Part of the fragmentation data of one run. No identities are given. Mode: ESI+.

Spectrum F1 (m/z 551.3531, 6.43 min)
551.3540 100
549.3179 4
548.3548 5
536.3938 4
530.3182 4
473.3431 14
467.1780 5
466.2358 5
434.2690 5
431.7205 5
417.2474 5
386.7104 4
379.1386 5
372.8366 5
369.3035 5
350.2633 5
339.2629 6
334.1943 4
319.1321 5
301.1770 5
289.1649 5
273.1614 6
261.1543 6
241.1503 5
235.2052 5
223.1530 6
215.1053 5
211.2093 5
187.1369 5
185.1317 4
181.1298 5
163.1084 5
160.1261 4
109.1044 5
93.0699 5
86.0713 5

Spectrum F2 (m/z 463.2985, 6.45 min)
463.3026 100
461.3247 7
460.3286 7
445.2914 11
444.2060 7
443.2118 8
441.2142 7
427.2796 7
424.7800 7
418.3156 8
417.2980 7
411.2908 7
404.3294 8
391.1400 8
381.1300 8
358.1900 9
323.2325 9
321.2556 7
315.2339 9
306.1810 9
299.1238 8
287.1971 6
263.2002 7
259.1721 7
236.1190 6
231.0726 8
220.0961 10
173.0917 8
133.0994 8
127.1457 6
119.0875 9
101.0594 8
99.1149 6
99.0495 8
93.0737 7
89.0602 7

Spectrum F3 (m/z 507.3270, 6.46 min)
507.3297 100
504.2979 7
495.5928 6
482.2375 5
440.3612 5
435.2152 5
351.2475 5
342.2549 5
307.1226 5
290.1577 4
278.1172 5
251.1812 4
235.2049 5
234.1493 4
233.1600 5
233.0961 5
227.1839 4
213.1643 4
212.9201 4
209.1217 5
201.1697 5
199.0878 4
193.1338 4
175.1599 5
169.0933 5
167.1412 5
164.0710 4
149.0936 5
143.1097 6
135.1243 5
133.0902 5
115.1079 4
109.1012 6
101.0374 5
97.1128 5
85.0598 7

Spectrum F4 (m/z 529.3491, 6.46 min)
529.3508 100
527.3301 25
524.3680 24
510.4182 34
509.2967 19
507.5141 26
492.3175 20
473.3704 20
469.3271 18
449.3424 22
425.2686 24
415.2739 28
413.2614 26
409.2658 20
394.3012 24
373.1901 19
341.2646 26
325.2694 28
301.2769 24
265.2377 22
249.1401 22
248.1666 19
245.1836 21
224.1773 19
219.1694 19
213.1207 19
209.1102 19
199.1159 20
191.1050 26
185.1288 20
177.1130 22
175.1467 20
173.1101 21
159.1220 23
145.1059 22
119.0902 18

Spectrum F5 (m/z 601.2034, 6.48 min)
601.2032 100
598.3300 9
585.4136 5
583.4398 5
565.3796 5
552.4045 5
487.2928 5
480.1649 6
479.1764 5
457.2486 5
455.3131 5
432.2744 5
417.3018 7
415.2635 7
382.0891 6
381.0941 15
363.1481 5
362.7346 6
334.1319 5
333.1643 6
315.2797 7
309.1675 9
273.1577 5
250.1658 5
233.0777 21
206.1974 5
205.1207 5
201.1442 5
185.0773 5
176.1125 5
173.0838 5
161.0596 6
153.0982 7
151.0794 7
101.0554 6
95.0533 5

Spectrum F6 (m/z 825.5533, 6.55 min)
825.5549 100
823.4227 5
823.0231 4
822.6089 8
822.4560 8
821.6130 5
821.5731 7
792.5227 4
791.5139 4
757.9033 5
717.4275 4
698.3953 4
633.3763 5
567.3279 4
461.2222 5
460.7220 4
433.2940 4
425.2851 4
394.3211 4
389.1891 5
382.1728 5
368.1445 4
357.2372 4
356.2968 4
335.1413 4
314.1494 4
301.1768 4
294.2086 4
289.2460 4
265.1632 4
245.1360 4
223.0963 4
215.1023 4
190.1290 4
145.1487 5
90.0628 4

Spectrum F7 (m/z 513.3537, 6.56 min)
513.3517 100
511.3417 41
510.3536 13
497.3745 14
412.2204 14
383.2208 16
369.1004 16
357.2335 13
327.2002 19
287.1567 17
279.2210 13
279.1545 17
266.1792 13
260.1671 19
249.1119 15
245.1311 24
232.1243 14
227.1294 30
225.1564 13
221.1167 18
213.1178 16
193.1200 16
191.1849 13
175.1098 13
169.0856 16
167.1363 14
165.0930 18
158.0962 14
144.1121 13
133.0811 14
127.1098 13
117.0540 17
111.1220 18
109.1012 14
107.0475 12
99.0496 15

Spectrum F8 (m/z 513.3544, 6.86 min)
513.3522 100
511.4124 15
511.3330 11
510.4107 11
497.3663 8
483.7685 9
445.2887 9
439.2784 14
420.2355 9
412.2963 9
409.2852 8
400.2943 9
398.2760 21
397.2711 17
339.1547 18
327.2076 8
305.1916 11
296.2371 8
289.1824 8
288.0544 9
287.1628 11
281.2640 9
281.1772 8
275.1886 11
266.1689 8
237.1448 8
231.1346 9
227.0935 8
201.1665 9
191.1790 10
151.1453 11
143.1023 9
141.0896 9
140.0669 10
134.0936 9
114.0972 10

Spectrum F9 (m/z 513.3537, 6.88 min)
513.3539 100
511.3333 17
503.9485 14
495.3838 10
477.3643 14
441.3126 11
413.3080 13
405.2784 10
398.2730 12
397.2742 27
387.2579 11
347.2406 11
334.1971 12
333.1640 16
273.2003 10
272.2301 12
261.2663 17
256.2357 13
237.2155 10
217.1425 10
215.1077 14
212.1127 11
210.1364 14
209.1531 11
205.1918 12
191.1836 12
183.2205 10
181.1159 10
179.1061 14
179.0661 11
177.1128 10
175.0911 10
152.1165 13
149.1347 12
141.1012 17
121.1022 12

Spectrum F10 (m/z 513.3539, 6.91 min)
513.3552 100
511.3359 10
511.2491 8
507.2852 9
462.3175 9
455.3388 10
455.3027 10
452.3266 8
397.2698 12
397.1813 9
359.2423 7
343.1987 7
311.2686 10
304.1771 7
301.2838 12
297.1638 8
291.1967 10
289.1748 12
277.1383 7
264.1620 10
255.2469 7
239.1767 11
235.2110 10
231.1240 8
221.1492 7
216.0905 7
201.1245 7
192.1525 7
173.0812 8
172.8717 7
167.0717 13
155.1032 10
153.0909 8
117.0863 7
109.0991 8
105.0684 9

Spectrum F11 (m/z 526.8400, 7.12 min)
526.8425 60
491.3688 33
489.3491 31
484.2653 30
449.2507 39
448.2611 43
447.2585 100
439.2845 33
429.2746 32
409.3471 37
403.2456 37
398.2702 42
326.2584 30
300.2552 36
287.2144 35
287.1132 42
261.1416 42
255.2274 80
253.1644 35
251.0459 31
249.0242 35
241.1028 34
227.1453 32
203.1323 30
193.1009 36
189.1228 39
164.0764 45
161.1290 30
159.0871 30
152.0703 32
149.1303 30
141.1631 39
135.0389 30
133.0842 41
117.0786 35
85.1041 32

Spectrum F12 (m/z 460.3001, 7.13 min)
460.3024 100
458.3573 15
457.8114 7
457.3559 7
449.3068 8
437.3952 6
377.2161 6
362.2269 5
351.7055 6
351.2010 6
333.1851 12
308.2406 5
286.2126 5
283.1743 6
274.1463 5
271.1277 5
254.1442 5
233.1328 5
232.1285 6
217.0923 5
199.1272 7
197.2226 6
188.1079 11
177.1120 12
133.0841 17
127.1420 5
117.0756 5
112.1256 6
102.0690 6
97.1020 5
89.0595 18
86.1045 5
85.1003 8

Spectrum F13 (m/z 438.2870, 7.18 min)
438.2870 100
436.3084 10
435.7802 12
435.2857 12
428.7746 11
427.2869 12
423.3117 11
376.2160 12
353.2994 10
353.2208 12
333.1884 16
329.1916 10
287.2948 15
219.1723 12
207.0619 12
189.1689 10
188.1077 13
177.1117 13
147.1158 17
135.1173 11
133.0842 34
133.0419 12
127.1479 12
115.1164 13
111.1198 15
89.0596 17

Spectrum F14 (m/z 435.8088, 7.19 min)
427.7997 44
427.2961 44
427.2460 33
425.3177 33
424.8044 38
419.2405 36
417.2856 35
413.2558 30
378.2234 31
374.2756 31
329.2067 47
321.1162 31
307.2585 35
265.1598 30
259.1271 42
251.0833 38
244.2667 42
241.2136 34
239.1501 34
232.1271 41
197.2487 33
195.1398 36
178.0816 41
177.0983 41
167.0665 35
155.0858 38
151.0696 40
133.0872 100
127.1479 40
118.0904 31
117.0798 35
107.0927 50
107.0763 33
89.0614 80

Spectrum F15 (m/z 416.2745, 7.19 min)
416.2716 100
414.3257 15
414.2644 9
413.7740 13
413.3124 9
413.1910 8
405.8002 13
400.2909 11
393.2814 17
393.2018 8
350.1919 9
343.3093 8
339.2931 9
334.1938 11
333.1643 10
311.1912 10
307.1696 12
286.2527 8
281.1876 9
221.2320 11
209.1389 12
209.0554 9
203.0268 8
188.1008 13
177.1115 10
169.0829 13
133.0810 8
111.1177 9
97.1029 9
89.0611 21

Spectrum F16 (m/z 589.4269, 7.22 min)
589.4285 100
587.3842 6
586.4845 3
586.4008 4
571.4432 3
571.3813 3
569.4407 3
548.3591 4
518.1392 5
500.2501 3
477.3217 3
457.2405 3
447.3007 4
429.3772 4
424.3780 4
412.3632 8
411.3600 25
411.3253 5
399.2917 3
393.3410 6
384.2624 3
372.2175 4
353.2810 3
337.1019 5
327.2155 3
327.1614 4
290.2087 4
290.1680 3
281.2413 3
262.1850 4
258.8870 3
233.0689 3
223.0309 4
160.1108 3
135.0665 4
119.0881 4

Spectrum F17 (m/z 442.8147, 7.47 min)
437.2392 73
436.3010 30
435.3240 29
434.8065 59
434.3058 85
425.2980 28
423.7306 42
420.2533 41
418.2308 36
377.2127 53
377.1638 28
365.1648 35
361.3317 62
337.2487 40
329.6892 52
329.1868 63
303.1469 35
299.2929 46
233.0718 28
211.2455 29
210.1168 30
208.1326 37
188.1056 70
177.1094 58
166.0773 29
151.0797 28
144.0766 35
133.0853 100
127.1459 29
113.1364 33
97.1012 42
89.0610 56
85.1078 29

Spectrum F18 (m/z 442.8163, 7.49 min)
441.2263 43
437.2388 65
434.3132 50
432.2547 31
425.3227 36
419.2252 36
381.0180 31
375.1901 41
362.3259 47
361.3283 30
361.2955 36
331.1579 38
329.6931 73
329.1867 100
307.6713 42
245.1270 31
239.1494 33
232.1277 40
228.1489 35
211.2268 31
177.1119 34
177.0895 34
151.0954 79
133.0848 59
127.1504 49
113.1296 31
107.0724 30
89.0660 52
89.0509 43
85.1022 33

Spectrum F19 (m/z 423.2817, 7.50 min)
423.2826 100
421.2787 7
420.7809 16
412.3012 8
406.3567 6
405.3600 10
400.2957 10
393.2112 7
382.8940 6
376.3366 6
367.8433 8
343.3248 6
339.2778 6
333.1905 9
327.1978 8
320.8101 8
308.1850 8
307.6992 9
307.1790 9
296.1902 7
283.1738 6
278.2207 7
201.0882 6
197.1177 6
191.1824 8
188.1054 11
173.0999 6
147.1041 7
133.1066 9
133.0827 8
130.0797 6
127.1482 6
101.1237 9
89.0612 7

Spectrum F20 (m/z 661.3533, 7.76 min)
661.3560 100
658.5342 4
658.4554 4
642.3243 5
628.4596 4
623.4373 6
622.3786 4
617.4500 5
581.4460 4
581.3980 7
575.8699 4
575.3752 5
548.3687 4
541.4074 12
533.2941 4
513.3365 4
491.1389 4
471.3236 4
431.2737 4
405.2634 4
403.2773 5
384.2666 4
360.2021 4
333.1689 4
331.1649 4
329.2253 5
312.2606 6
309.1329 4
305.1646 5
291.1154 4
253.1516 4
239.0815 4
197.0448 5
127.1099 4
122.1039 6
108.0865 4

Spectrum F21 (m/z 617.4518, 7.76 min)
617.4592 100
615.4308 11
614.4993 8
608.4078 7
577.3858 13
557.4014 6
540.4324 7
537.4302 8
537.3916 7
533.1470 7
532.3656 6
501.3957 6
498.3740 7
497.3789 17
493.3127 8
406.3064 6
393.2109 6
337.2594 6
327.2085 11
318.2077 6
315.1599 9
302.8625 9
300.0824 9
286.1858 6
283.1818 8
272.1880 8
239.0829 7
230.1625 8
220.9037 7
209.1364 9
209.0874 6
179.0852 7
177.0920 8
145.1252 6
133.0869 9
87.0458 6

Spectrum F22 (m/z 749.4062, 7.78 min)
749.4095 100
747.5302 12
746.5178 11
745.4766 7
720.4124 8
719.2156 7
694.1232 9
678.4647 6
669.4525 6
649.4896 16
648.4839 9
630.4605 11
629.4532 11
623.3972 6
586.4796 8
586.4362 10
579.9245 6
564.3389 7
543.3110 6
516.3889 6
480.2369 6
470.1179 7
452.2761 8
437.3535 6
431.2321 6
407.1657 5
394.0681 7
361.2761 6
300.2065 8
299.2997 7
246.0536 7
231.1241 6
213.1557 9
184.0764 7
133.0857 7
132.0905 9

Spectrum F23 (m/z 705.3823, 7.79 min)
705.3837 100
703.5092 4
703.3513 3
702.4797 5
702.4221 3
701.4634 6
687.4028 3
605.4513 9
604.4376 3
603.4418 4
587.4400 3
586.4387 11
585.5010 4
585.4317 24
577.3665 3
557.1850 4
515.3734 3
497.3414 4
448.2110 4
444.3784 3
431.2818 3
428.2803 3
370.9777 4
361.2686 3
354.2400 3
347.1839 3
341.9679 3
335.1596 3
317.1570 3
283.1736 4
283.1163 4
261.1027 3
243.1012 3
239.0908 3
158.0913 3
133.0857 4

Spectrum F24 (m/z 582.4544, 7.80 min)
582.4626 100
579.4116 15
577.4000 13
565.4276 15
561.3530 15
550.3476 13
534.3477 19
533.8644 22
533.3531 17
505.3018 15
474.1509 11
462.3093 17
419.2288 13
378.1657 15
339.2943 14
304.6881 18
297.2808 11
295.2104 14
285.2802 20
267.1582 13
263.2438 19
252.2809 14
244.1580 13
241.0964 16
239.1799 11
225.1385 17
221.1357 13
210.0906 17
204.0271 21
183.0942 16
173.0918 15
147.1208 15
133.0821 16
128.1222 18
111.1178 13
87.0476 11

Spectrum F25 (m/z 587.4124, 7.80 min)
587.4139 100
585.8914 8
585.4260 11
585.2523 11
584.9326 13
584.8314 7
569.4884 8
568.5193 12
568.4196 13
561.3530 11
554.3681 11
531.7774 11
510.4325 18
507.3197 18
505.2997 18
505.1662 9
493.4101 7
460.2862 9
428.1485 8
427.2630 8
413.2643 10
389.2010 8
349.1794 9
347.9524 11
334.1650 10
330.3101 7
312.2604 9
257.1788 10
207.2054 11
207.0134 9
204.9983 9
177.1211 10
176.1471 14
157.0863 14
131.0831 11
85.1021 14

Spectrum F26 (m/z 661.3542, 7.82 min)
661.3567 100
659.4568 5
659.3964 3
658.4750 5
657.4641 4
641.4771 4
599.2425 3
584.3167 4
582.4060 6
581.4590 3
581.4031 3
542.4188 11
541.4109 8
541.3220 4
515.3666 4
507.3130 4
505.3547 4
495.3630 4
454.5112 5
363.2096 5
356.2710 4
355.1629 4
333.1613 3
324.9898 3
319.2567 3
317.2424 3
313.2610 4
312.1833 4
283.1083 3
265.0987 3
240.0942 3
227.1603 3
221.1288 3
221.0725 4
151.0748 4
145.1229 4

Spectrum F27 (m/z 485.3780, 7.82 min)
485.3783 100
483.3768 23
483.3103 10
482.3651 12
482.3214 9
480.1109 7
467.3418 7
445.3617 17
438.2165 20
405.3626 13
402.3622 8
373.2945 13
340.2028 16
336.3715 17
327.9187 10
326.6973 7
286.9714 9
275.1499 13
237.1088 8
213.1123 11
185.1237 10
163.0703 16
155.1803 13
131.0718 14
125.0928 6
101.0456 15
89.0622 16

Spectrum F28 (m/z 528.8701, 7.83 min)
528.8749 51
527.3417 54
526.7931 61
520.3680 37
519.4734 47
510.3857 35
509.3874 40
508.4170 35
502.6900 63
491.4349 49
489.3269 42
486.3271 46
464.8481 58
459.3044 35
450.3852 49
449.3816 100
439.3387 42
371.2657 42
370.3454 61
359.2240 56
326.2655 53
313.2680 51
299.2965 44
253.0757 37
241.1337 47
239.1323 35
205.1553 40
201.1220 47
185.1345 40
177.1663 47
153.1651 39
153.0763 53
137.1810 65
133.0835 42
98.0395 56
85.1022 58

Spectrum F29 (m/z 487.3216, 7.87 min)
487.3263 49
485.3794 100
481.5514 6
477.8352 13
476.8215 19
455.3560 9
437.2202 10
406.3543 12
405.3589 16
354.3224 6
349.1867 10
309.2833 13
300.8141 15
291.2478 12
261.1895 10
196.1233 10
177.1317 13
161.1077 17
148.0401 23
133.0811 16
125.1306 11
124.1213 15
89.0602 18
83.0896 17

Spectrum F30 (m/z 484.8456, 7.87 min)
483.1216 42
482.2640 42
473.3359 47
456.3297 49
447.3555 56
443.8621 58
405.3557 100
393.2147 56
349.1979 51
331.1648 49
327.2011 42
280.1336 62
254.1505 64
233.0750 51
229.1393 69
217.1047 58
216.9815 58
194.1711 60
178.1190 42
177.0974 62
163.1465 96
125.1306 53
89.0602 96
83.0933 76

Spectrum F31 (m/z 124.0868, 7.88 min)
124.0882 100
123.0939 26

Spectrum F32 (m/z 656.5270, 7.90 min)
656.5260 100
641.4945 12
639.5079 20
615.9312 9
599.4123 12
589.4153 11
577.4044 9
576.3952 9
501.3819 12
481.2891 9
459.7563 13
430.1202 9
415.2502 10
407.3383 9
373.3402 11
327.1830 9
325.2048 14
323.1717 12
320.1536 12
314.3012 12
269.2813 9
265.1794 10
261.1219 15
251.1938 11
249.2281 9
238.1492 10
221.1438 9
177.1183 13
166.1207 15
157.0812 17
134.0915 14
133.1086 14
133.0719 10
101.0995 14
91.0388 13
89.0603 13

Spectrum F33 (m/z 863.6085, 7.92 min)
863.6087 100
861.6151 14
859.5933 15
830.3176 8
798.8815 9
781.5460 10
780.6370 10
780.5536 8
780.2698 10
777.2966 9
749.6688 7
743.4603 9
735.0676 9
729.4792 8
705.5021 11
698.2792 8
697.4691 11
665.7557 11
645.4365 9
616.8211 7
611.3187 8
551.2727 7
530.2810 9
509.4046 14
414.2889 9
348.2197 9
318.1754 8
290.9554 13
229.0005 9
227.1509 11
199.1581 7
175.1572 9
175.0386 9
163.1133 11
159.1195 7
123.1093 8

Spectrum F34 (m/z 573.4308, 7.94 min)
573.4327 100
571.3941 3
570.8860 4
570.6576 3
570.4841 2
570.4595 2
570.4079 6
567.5173 2
567.0240 4
556.3810 4
555.3903 2
552.4983 3
544.3787 4
543.3952 6
541.4044 3
539.4970 4
519.4680 4
514.1801 4
505.3225 2
503.3100 4
451.4756 3
436.3542 3
399.3592 3
369.2150 3
323.1429 5
318.7155 4
297.1775 4
284.8159 4
230.8939 4
188.1022 4
162.0443 3

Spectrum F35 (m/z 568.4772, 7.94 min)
568.4792 100
566.3793 11
553.4490 13
552.4567 23
552.3953 12
551.6326 13
551.4532 40
551.3895 17
548.4893 10
547.4031 10
527.9904 14
523.6021 14
509.9844 22
439.3420 10
421.7521 12
415.8427 15
369.2418 11
365.1357 14
361.2153 11
349.1790 14
316.2884 16
311.1667 11
302.8552 13
284.3489 15
282.2774 10
262.2558 15
258.2495 18
236.2413 24
235.1835 16
235.0918 12
221.1420 14
220.0163 12
143.0859 18
133.0850 50
99.0455 12
89.0620 12

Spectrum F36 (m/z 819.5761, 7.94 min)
819.5822 100
817.9401 5
817.6041 5
817.5381 13
816.6306 7
815.6293 6
814.2479 5
805.2997 5
803.5656 5
801.5910 4
800.6102 4
798.2679 5
752.2008 6
749.4288 5
736.5745 7
736.5143 12
735.5383 6
715.5826 6
708.7800 5
705.3909 6
665.5449 6
642.7173 7
635.3773 6
615.3875 4
585.4041 6
485.2728 5
441.2643 7
419.9545 7
378.7892 4
351.2885 4
341.0843 7
310.1663 8
308.2054 7
279.1377 9
249.0646 6
117.0475 6

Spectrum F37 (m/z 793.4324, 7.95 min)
793.4326 100
791.5472 15
789.5480 6
775.4486 5
732.5103 7
706.3803 6
692.4790 6
689.4766 12
674.5816 6
674.4939 6
673.5320 6
673.4852 6
626.6728 9
602.3948 5
591.3021 5
563.3643 5
463.2643 6
461.2390 6
439.2293 5
420.2362 5
417.2125 7
367.2164 5
361.3440 5
353.2097 5
349.2535 5
347.2244 6
338.1043 5
307.1469 5
290.1848 5
262.1107 5
227.1298 6
173.1179 6
140.0671 8
125.0859 5
123.0430 10
117.0884 7

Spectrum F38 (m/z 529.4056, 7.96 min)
529.4078 100
527.4193 3
527.3840 2
526.3735 5
525.4454 3
519.8773 3
515.3149 4
499.3565 2
496.4183 2
483.3802 2
477.2568 3
471.1551 3
463.9467 3
462.3181 3
451.3578 2
450.3865 6
449.3768 7
412.2854 3
396.8048 3
389.6767 2
365.1476 2
338.2733 3
337.2485 3
331.2520 2
319.2211 3
315.3050 2
295.1524 3
263.9779 3
240.2284 2
235.1258 2
208.0262 2
167.1388 3
149.0257 3
145.1205 2
125.0950 3
95.0884 4

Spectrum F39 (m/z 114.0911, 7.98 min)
114.0913 100

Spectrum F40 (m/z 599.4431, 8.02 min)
599.4502 100
597.4125 8
597.0553 6
596.4910 6
561.3391 5
551.4323 4
546.4863 5
543.8823 5
521.4540 5
517.3873 7
475.2879 6
467.4233 8
445.2858 7
414.3420 6
411.3558 3
404.3618 7
385.3369 5
373.2289 4
371.2233 5
360.2172 4
335.2254 6
328.1963 7
325.1907 6
314.2626 6
274.1365 4
261.1639 4
237.1240 6
226.9531 4
223.0964 8
222.1070 5
177.1185 6
147.0967 15
115.0738 7
87.0477 6

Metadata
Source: Homo sapiens
Acquired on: maXis
Method: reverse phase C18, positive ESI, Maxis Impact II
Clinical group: healthy
Time: Week 9
Material: skin swab, lower back
Project: Lululemon clothes study
